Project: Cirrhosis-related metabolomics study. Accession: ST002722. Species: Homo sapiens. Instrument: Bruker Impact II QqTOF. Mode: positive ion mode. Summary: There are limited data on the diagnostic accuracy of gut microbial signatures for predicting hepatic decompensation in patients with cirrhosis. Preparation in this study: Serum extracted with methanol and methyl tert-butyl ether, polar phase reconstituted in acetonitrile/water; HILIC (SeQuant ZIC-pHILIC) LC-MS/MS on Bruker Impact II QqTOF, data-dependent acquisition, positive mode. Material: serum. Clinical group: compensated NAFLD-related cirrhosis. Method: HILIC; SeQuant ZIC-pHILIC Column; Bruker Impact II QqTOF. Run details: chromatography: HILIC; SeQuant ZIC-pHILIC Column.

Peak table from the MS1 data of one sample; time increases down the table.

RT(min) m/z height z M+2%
18.13 710.961 5.4e3 1 -
18.18 546.956 1.5e4 1 17
18.18 464.952 1.3e4 1 17
18.18 680.971 4.7e3 1 -
18.18 778.950 3.0e3 1 -
18.18 726.933 3.0e3 1 32
18.23 300.946 1.7e4 1 15
18.23 562.929 6.9e3 1 30
18.23 382.949 6.7e3 1 23
18.23 532.940 6.6e3 1 17
18.23 480.927 6.2e3 1 24
18.23 614.944 4.7e3 - -
18.23 644.932 4.1e3 1 39
18.23 696.945 3.7e3 - -
18.23 220.941 2.7e3 - -
18.28 218.943 1.6e4 - -
18.28 548.913 4.9e3 1 30
18.28 450.937 4.9e3 1 27
18.28 630.917 3.5e3 1 24
18.33 136.940 7.0e4 1 16
18.33 316.920 5.7e3 1 26
18.33 398.923 3.7e3 - -
18.33 286.930 3.6e3 - -
18.33 466.911 3.4e3 - -
18.33 578.904 2.6e3 - -
18.40 234.917 3.6e3 - -
18.52 122.924 7.2e3 - -
21.78 83.022 6.0e3 - -
23.16 118.086 3.8e3 - -
27.76 228.195 7.8e3 1 -
27.76 250.177 3.4e3 - -
29.34 73.065 3.2e3 - -
29.34 272.969 2.8e3 - -
